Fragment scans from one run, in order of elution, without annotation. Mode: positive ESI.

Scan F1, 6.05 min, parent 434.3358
# M/Z,Abund (%)
240.232,100
241.236,17
212.236,5
406.352,4
407.361,4

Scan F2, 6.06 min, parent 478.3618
# M/Z,Abund (%)
240.231,100
241.234,31
434.354,13
450.381,6
451.382,5
212.235,4
435.351,4
148.104,4
247.216,3
121.068,3

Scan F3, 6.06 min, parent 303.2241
# M/Z,Abund (%)
254.249,100
212.239,81
301.216,51
257.226,41
149.130,38
137.132,36
193.120,33
285.223,33
267.231,28
194.120,27

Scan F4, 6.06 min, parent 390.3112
# M/Z,Abund (%)
240.232,100
241.235,44
362.330,11
212.242,10
249.168,8
185.007,7
165.089,7
273.225,7
309.181,7
305.207,6

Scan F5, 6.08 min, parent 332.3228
# M/Z,Abund (%)
91.054,100
136.111,65
240.271,58
136.137,24
119.084,23
280.918,13
120.088,12
285.216,11
203.138,10
212.240,10

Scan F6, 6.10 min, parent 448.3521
# M/Z,Abund (%)
254.248,100
255.252,17

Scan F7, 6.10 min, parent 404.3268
# M/Z,Abund (%)
254.248,100
255.251,18

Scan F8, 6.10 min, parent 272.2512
# M/Z,Abund (%)
270.314,100
237.220,51
219.205,45
219.227,36
107.085,27
268.928,21
111.114,21
187.132,20
115.115,19
253.216,17

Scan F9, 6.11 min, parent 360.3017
# M/Z,Abund (%)
254.246,100
240.236,20
325.105,15
131.067,12
255.253,12
322.216,10
344.224,10
341.225,10
304.216,9
213.157,9

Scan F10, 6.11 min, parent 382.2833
# M/Z,Abund (%)
271.152,100
341.219,45
256.067,41
330.252,26
210.141,23
320.284,22
325.213,21
347.266,20
322.303,18
362.271,18

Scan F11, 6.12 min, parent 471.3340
# M/Z,Abund (%)
435.323,100
219.174,92
201.166,85
247.169,73
407.334,69
453.335,68
191.176,61
189.164,58
327.234,40
175.149,38

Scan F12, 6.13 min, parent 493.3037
# M/Z,Abund (%)
254.246,100
448.361,35
101.056,21
217.104,21
472.236,20
255.254,20
143.108,19
490.370,19
163.112,17
172.102,17

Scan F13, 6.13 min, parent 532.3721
# M/Z,Abund (%)
493.325,100
243.155,14
371.254,11
471.340,11
486.287,11
221.135,11
258.005,11
529.345,10
529.306,10
133.103,10

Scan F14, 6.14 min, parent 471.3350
# M/Z,Abund (%)
407.332,100
219.175,97
435.326,93
215.177,63
453.338,57
409.322,41
213.163,37
187.149,34
201.164,32
188.154,30

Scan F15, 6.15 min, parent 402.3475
# M/Z,Abund (%)
283.263,100
284.265,30
254.248,3
343.227,3

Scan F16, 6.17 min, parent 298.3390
# M/Z,Abund (%)
296.331,100
209.134,55
251.179,53
135.089,40
237.226,29
186.224,28
137.091,27
109.097,26
170.072,24
222.214,21

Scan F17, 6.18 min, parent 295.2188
# M/Z,Abund (%)
277.217,100
147.121,21
161.134,19
259.207,12
189.162,10
278.220,9
161.104,9
251.181,8
279.220,8
157.085,8

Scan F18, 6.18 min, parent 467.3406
# M/Z,Abund (%)
407.331,100
201.165,42
261.187,41
408.336,35
161.129,33
187.150,24
191.148,23
219.174,22
170.086,21
125.094,21

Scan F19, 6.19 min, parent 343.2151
# M/Z,Abund (%)
325.210,100
163.077,35
326.210,17
218.112,14
341.205,11
270.243,11
226.218,10
341.131,10
341.267,10
165.100,10

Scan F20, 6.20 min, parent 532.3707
# M/Z,Abund (%)
515.362,100
133.085,62
516.355,40
277.217,34
471.309,31
165.096,30
233.185,28
406.267,25
384.319,25
529.338,22

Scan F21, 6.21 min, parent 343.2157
# M/Z,Abund (%)
325.217,100
326.213,38
163.073,24
341.208,22
141.977,18
105.035,13
131.929,11
244.873,10
251.179,10
209.104,10

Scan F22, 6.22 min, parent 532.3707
# M/Z,Abund (%)
532.372,100
89.063,91
133.083,85
221.140,84
515.361,59
177.109,52
233.185,48
503.780,44
227.200,43
530.686,38

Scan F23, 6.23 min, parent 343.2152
# M/Z,Abund (%)
325.212,100
326.216,17
341.202,8
325.271,7
327.200,7
257.228,7
109.100,7
174.140,5
278.089,5
341.265,5

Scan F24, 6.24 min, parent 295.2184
# M/Z,Abund (%)
277.217,100
278.219,20
147.114,16
109.065,14
111.123,12
154.088,10
249.229,9
105.073,9
131.078,9
91.058,9

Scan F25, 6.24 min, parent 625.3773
# M/Z,Abund (%)
343.227,100
307.225,79
622.025,76
309.279,65
623.377,64
317.207,56
229.127,53
351.886,50
541.006,50
325.215,48

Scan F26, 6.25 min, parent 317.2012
# M/Z,Abund (%)
299.208,100
228.120,99
263.232,95
184.081,93
299.281,83
269.252,78
179.139,74
267.108,67
217.127,66
239.124,66

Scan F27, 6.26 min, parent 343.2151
# M/Z,Abund (%)
325.214,100
326.216,16
341.203,3

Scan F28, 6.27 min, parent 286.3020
# M/Z,Abund (%)
284.331,100
268.272,6
159.113,6
249.183,5
268.294,5
76.075,5
250.224,5
238.894,4
183.117,4
109.099,4

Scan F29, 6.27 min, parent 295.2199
# M/Z,Abund (%)
293.213,100
277.216,76
279.232,61
167.047,47
271.094,42
259.204,40
181.157,32
295.219,32
163.160,30
215.184,26

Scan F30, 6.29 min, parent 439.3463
# M/Z,Abund (%)
109.101,100
147.118,56
227.200,54
214.165,32
421.319,31
217.198,30
181.123,27
133.100,26
121.101,25
191.182,25

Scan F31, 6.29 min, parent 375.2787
# M/Z,Abund (%)
297.257,100
357.280,78
373.347,48
159.120,29
298.257,24
245.189,23
114.100,22
85.064,22
107.117,21
358.280,21

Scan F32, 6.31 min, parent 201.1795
# M/Z,Abund (%)
103.076,100
183.174,68
117.091,53
89.057,52
96.965,33
104.078,30
159.969,30
158.974,28
163.156,28
141.935,24

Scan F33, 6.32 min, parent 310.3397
# M/Z,Abund (%)
310.344,100
123.119,11
213.227,10
308.325,9
264.233,8
85.100,7
228.125,5
217.159,5
293.976,3
308.223,2

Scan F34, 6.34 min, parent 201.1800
# M/Z,Abund (%)
103.074,100
125.100,75
158.971,62
184.136,47
151.072,41
159.968,34
117.085,32
135.116,28

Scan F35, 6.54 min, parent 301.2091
# M/Z,Abund (%)
159.116,100
173.132,90
255.210,53
133.101,50
185.131,17
193.121,13
160.120,13
174.137,12
256.215,12
109.100,12

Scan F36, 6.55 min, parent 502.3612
# M/Z,Abund (%)
485.347,100
486.350,34
359.203,21
133.085,17
247.208,14
291.231,14
165.091,14
121.064,9
292.245,8
177.118,7

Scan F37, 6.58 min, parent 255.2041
# M/Z,Abund (%)
173.134,100
215.202,57
179.181,22
201.162,14
237.227,13
213.144,12
233.048,10
131.084,10
130.981,9
220.200,8

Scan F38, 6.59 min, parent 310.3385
# M/Z,Abund (%)
291.230,100
183.107,72
97.099,71
156.983,68
291.889,61
239.872,42
265.152,38
205.148,32

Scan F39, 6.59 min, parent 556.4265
# M/Z,Abund (%)
371.231,100
553.364,58
133.084,39
177.113,31
228.115,24
554.358,22
373.228,15
219.164,15
173.154,14
206.054,14

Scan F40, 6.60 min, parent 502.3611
# M/Z,Abund (%)
485.346,100
486.350,22
165.091,18
359.204,17
133.085,13
121.064,10
487.348,9
499.354,8
177.113,8
89.055,6

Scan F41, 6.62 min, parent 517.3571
# M/Z,Abund (%)
514.323,100
89.060,80
133.087,53
337.192,53
365.226,50
293.208,41
499.702,41
319.922,37
129.055,36
283.173,35

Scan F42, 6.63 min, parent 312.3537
# M/Z,Abund (%)
310.347,100
105.071,13
310.309,9
168.087,5
233.093,4
174.130,4
307.840,4
294.067,4
92.057,4
293.695,4

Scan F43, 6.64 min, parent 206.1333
# M/Z,Abund (%)
188.125,100
170.118,61
76.080,47
186.955,27
114.058,23

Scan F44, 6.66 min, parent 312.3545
# M/Z,Abund (%)
310.346,100
141.158,5
193.105,4

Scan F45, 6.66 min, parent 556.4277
# M/Z,Abund (%)
539.412,100
133.086,27
540.416,26
89.057,19
177.112,16
257.250,10
221.137,9
371.226,7
239.137,5
117.089,4

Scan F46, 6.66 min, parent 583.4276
# M/Z,Abund (%)
583.436,100
177.112,94
282.280,88
257.244,43
133.086,39
564.449,34
301.274,29
415.249,27
581.344,21
298.170,17

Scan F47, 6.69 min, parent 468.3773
# M/Z,Abund (%)
451.361,100
452.368,33
89.060,10
177.110,10
133.087,8
283.172,8
257.246,3
453.369,3
169.196,3

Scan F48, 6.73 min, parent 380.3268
# M/Z,Abund (%)
363.310,100
364.311,24
133.084,19
195.120,16
219.175,11
177.126,9
340.212,7
301.271,7
111.031,7
260.095,7

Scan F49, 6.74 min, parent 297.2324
# M/Z,Abund (%)
261.217,100
233.225,55
139.116,44
219.208,40
166.036,35
260.068,32
123.112,32
262.223,31
281.189,31
194.182,30

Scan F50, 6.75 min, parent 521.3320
# M/Z,Abund (%)
519.328,100
519.830,38
443.334,17
133.086,12
479.315,11
518.344,8
89.061,7
282.281,7
222.138,7
243.120,6

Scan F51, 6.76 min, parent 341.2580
# M/Z,Abund (%)
173.132,100
97.990,61
217.194,61
97.065,53
289.228,51
187.988,44
280.258,44
222.140,44
153.133,41
224.877,41

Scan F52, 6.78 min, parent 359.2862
# M/Z,Abund (%)
341.284,100
359.289,64
342.282,24
189.164,21
177.125,21
191.144,19
149.133,18
119.087,17
205.161,17
171.131,17

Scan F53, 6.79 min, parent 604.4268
# M/Z,Abund (%)
587.415,100
177.109,85
588.429,42
305.250,40
229.222,32
175.099,30
453.324,29
579.820,26
602.370,26
349.275,24

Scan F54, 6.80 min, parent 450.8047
# M/Z,Abund (%)
351.201,100
210.112,29
133.089,26
351.700,24
437.235,21
352.199,21
134.089,20
276.162,18
177.110,17
421.967,16

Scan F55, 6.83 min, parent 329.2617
# M/Z,Abund (%)
237.217,100
329.267,46
327.381,45
109.099,27
185.182,21
311.259,17
307.210,16
138.131,16
81.068,15
238.013,15

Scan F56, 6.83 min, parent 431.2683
# M/Z,Abund (%)
429.312,100
228.121,93
311.294,56
169.126,37
240.117,37
255.210,33
115.072,33
130.090,32
257.128,32
413.275,26

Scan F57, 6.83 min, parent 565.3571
# M/Z,Abund (%)
562.872,100
562.383,93
229.217,43
185.187,36
103.073,33
177.111,27
488.102,25
556.834,23
205.141,23
563.339,21

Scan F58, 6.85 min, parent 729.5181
# M/Z,Abund (%)
547.333,100
548.337,31
726.444,17
89.058,12
177.114,8
133.082,7
293.208,7
530.578,6
206.137,5
549.341,5

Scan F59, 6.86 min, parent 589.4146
# M/Z,Abund (%)
117.096,100
119.079,77
301.172,73
372.182,71
260.172,71
205.153,68
259.222,67
199.170,62
569.209,61
586.456,60

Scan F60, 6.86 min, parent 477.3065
# M/Z,Abund (%)
475.303,100
299.274,14
177.118,13
475.349,13
165.171,12
299.004,12
103.036,12
400.328,11
145.128,11
297.171,11

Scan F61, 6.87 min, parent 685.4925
# M/Z,Abund (%)
503.306,100
504.311,27
177.111,17
133.085,15
309.189,7
415.258,5
89.059,5
265.160,5
283.171,4
228.121,4

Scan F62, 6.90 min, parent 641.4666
# M/Z,Abund (%)
459.278,100
133.085,20
460.287,18
177.111,13
461.286,8
639.400,8
415.255,8
371.225,6
89.057,5
221.143,5

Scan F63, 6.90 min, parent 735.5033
# M/Z,Abund (%)
193.056,100
399.723,63
733.491,62
731.564,56
281.110,45
732.561,43
129.091,43
182.996,43
341.221,41
319.252,40

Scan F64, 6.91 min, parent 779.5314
# M/Z,Abund (%)
777.528,100
663.474,6
325.133,6
571.317,6
291.225,6
579.335,5
514.276,5
259.114,4
325.062,4
474.059,4

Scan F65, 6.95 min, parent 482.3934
# M/Z,Abund (%)
283.175,100
465.378,22
284.177,19
133.085,18
89.059,14
177.114,8
239.150,6

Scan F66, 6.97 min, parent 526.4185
# M/Z,Abund (%)
523.604,100
327.204,48
133.085,37
524.604,36
509.406,35
228.120,19
177.105,18
194.118,14
510.415,13
205.142,12

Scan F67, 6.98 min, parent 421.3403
# M/Z,Abund (%)
239.148,100
133.085,13
89.063,7
195.119,5
240.151,5
377.327,5
292.167,4
315.292,3
117.071,3
335.168,3

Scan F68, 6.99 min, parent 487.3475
# M/Z,Abund (%)
485.310,100
296.294,53
331.176,17
292.255,17
133.081,15
229.223,13
81.029,13
201.149,12
329.283,12
383.278,11

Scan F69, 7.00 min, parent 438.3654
# M/Z,Abund (%)
239.147,100
416.191,40
133.087,20
421.353,19
438.371,18
89.085,14
241.159,13
203.178,12
219.040,12
287.184,12

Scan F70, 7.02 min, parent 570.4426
# M/Z,Abund (%)
553.432,100
133.088,64
177.116,58
568.903,38
191.130,34
327.195,31
567.400,30
533.310,28
558.884,28
567.310,28

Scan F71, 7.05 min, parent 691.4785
# M/Z,Abund (%)
689.483,100
689.937,90
571.294,85
688.546,84
689.452,84
279.109,73
166.095,71
133.087,67
193.053,63
688.465,63

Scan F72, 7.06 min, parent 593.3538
# M/Z,Abund (%)
591.389,100
133.087,37
103.077,27
253.164,23
590.906,23
257.100,22
296.153,21
173.093,20
80.945,19
128.151,19

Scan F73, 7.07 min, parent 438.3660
# M/Z,Abund (%)
421.352,100
177.110,21
422.455,16
133.081,13
435.266,11
235.174,10
227.232,10
422.349,9
327.259,8
199.994,8

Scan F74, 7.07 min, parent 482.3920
# M/Z,Abund (%)
465.372,100
466.389,88
133.085,82
199.127,61
188.104,58
333.197,49
265.167,44
162.135,44
177.163,42
147.106,39

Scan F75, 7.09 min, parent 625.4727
# M/Z,Abund (%)
623.028,100
623.374,93
229.217,63
606.033,47
531.267,41
110.107,40
622.032,39
379.282,38
192.954,37
265.164,34

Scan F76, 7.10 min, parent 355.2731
# M/Z,Abund (%)
331.302,100
147.086,13
263.053,12
101.042,11
99.060,11
219.208,9
85.046,9
295.286,9
316.280,8
167.124,8

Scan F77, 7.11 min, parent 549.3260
# M/Z,Abund (%)
547.359,100
133.085,24
298.342,13
147.107,13
377.210,12
244.158,11
463.237,11
546.883,11
185.189,9
259.151,9

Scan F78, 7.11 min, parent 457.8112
# M/Z,Abund (%)
89.056,100
351.196,84
133.087,60
440.360,34
85.099,25
144.075,23
270.122,21
290.090,21
175.101,20
219.176,19

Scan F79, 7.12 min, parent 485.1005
# M/Z,Abund (%)
87.043,100
482.327,63
299.084,43
103.040,42
89.057,41
482.360,41
219.161,38
311.097,38
163.109,36
301.147,36

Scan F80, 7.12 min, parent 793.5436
# M/Z,Abund (%)
790.609,100
789.613,85
790.649,60
791.538,53
256.120,47
790.522,45
735.511,40
711.063,39
753.335,39
664.925,39

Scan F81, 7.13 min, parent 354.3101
# M/Z,Abund (%)
331.306,100
313.292,34
99.063,28
332.303,24
95.014,17
297.851,16
75.032,15
169.142,14
227.126,14
113.078,14

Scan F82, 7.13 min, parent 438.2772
# M/Z,Abund (%)
191.180,100
133.088,79
203.181,77
393.365,77
99.107,73
189.160,64
103.080,53
91.050,51
330.111,49
85.103,49

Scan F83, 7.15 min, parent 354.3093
# M/Z,Abund (%)
331.304,100
332.308,22
131.089,20
338.349,15
147.097,12
311.886,12
313.309,10
158.099,10
111.062,10
97.048,9

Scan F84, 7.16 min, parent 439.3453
# M/Z,Abund (%)
247.165,100
189.165,47
161.121,47
437.301,42
155.101,35
181.164,33
111.114,33
125.101,30
313.155,30
249.175,30

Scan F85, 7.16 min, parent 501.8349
# M/Z,Abund (%)
229.217,100
89.059,88
129.127,71
221.126,69
351.240,63
147.101,59
500.335,58
177.106,57
87.043,51
166.095,51

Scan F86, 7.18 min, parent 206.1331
# M/Z,Abund (%)
188.126,100
170.108,57
103.077,39
96.962,34
189.142,26

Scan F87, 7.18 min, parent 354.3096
# M/Z,Abund (%)
331.304,100
333.293,27
237.163,23
293.057,22
113.075,22
195.067,21
186.980,20
97.100,20
140.989,19
219.032,19

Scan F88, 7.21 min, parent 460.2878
# M/Z,Abund (%)
460.295,100
103.074,76
147.101,35
458.374,25
191.126,23
458.346,22
205.138,21
133.091,18
171.175,18
125.130,17

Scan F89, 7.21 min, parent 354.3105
# M/Z,Abund (%)
331.303,100
113.077,39
295.280,28
313.296,23
183.056,23
167.182,22
97.050,20
204.016,18
217.035,17
251.253,17

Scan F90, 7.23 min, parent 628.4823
# M/Z,Abund (%)
415.257,100
133.086,54
611.473,19
177.112,16
416.257,13
89.061,13
501.372,11
612.471,9
327.213,8
221.144,7

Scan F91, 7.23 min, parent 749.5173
# M/Z,Abund (%)
747.528,100
746.549,95
564.363,72
177.111,70
89.062,64
746.594,62
311.226,61
140.065,58
175.096,58
498.302,56

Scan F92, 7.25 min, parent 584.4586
# M/Z,Abund (%)
371.229,100
133.086,45
177.113,27
501.379,20
567.444,18
502.375,12
372.229,12
89.058,8
327.219,7
235.149,7

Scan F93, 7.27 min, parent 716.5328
# M/Z,Abund (%)
699.529,100
133.087,84
177.112,80
221.137,31
700.531,27
117.092,19
713.514,18
714.495,14
89.060,14
287.289,13

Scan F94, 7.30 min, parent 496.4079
# M/Z,Abund (%)
283.175,100
479.396,24
177.113,12
480.396,8
284.181,8
89.062,7
239.153,7
283.139,6
178.112,6
133.085,6

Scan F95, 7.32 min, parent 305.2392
# M/Z,Abund (%)
259.242,100
260.246,22
177.163,10
287.230,10
135.115,8
149.132,8
203.178,8
181.122,6
189.164,6
269.222,5

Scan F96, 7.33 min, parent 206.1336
# M/Z,Abund (%)
170.116,100
188.128,65
102.052,37
103.057,16

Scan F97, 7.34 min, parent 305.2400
# M/Z,Abund (%)
259.244,100
260.247,14
181.124,11
287.240,10
109.100,9
95.086,9
135.119,9
173.132,8
177.164,8
288.236,8

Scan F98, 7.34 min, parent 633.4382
# M/Z,Abund (%)
327.229,100
328.235,31
345.239,23
631.389,18
631.440,18
282.052,17
259.245,16
135.120,13
368.261,12
177.098,11

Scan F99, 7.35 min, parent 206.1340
# M/Z,Abund (%)
206.138,100
170.120,15
188.123,10
142.127,6
177.117,4
95.040,4
188.801,2

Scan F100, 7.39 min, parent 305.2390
# M/Z,Abund (%)
259.241,100
287.239,25
260.247,18
189.166,16
269.229,14
135.117,12
149.135,11
195.138,10
109.101,10
177.160,10

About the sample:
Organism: Homo sapiens
Acquired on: maXis
Preparation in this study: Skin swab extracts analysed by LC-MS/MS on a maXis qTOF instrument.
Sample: material: skin swab extract
Data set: skin swabs
Keywords: skin swabs, lesions
Repository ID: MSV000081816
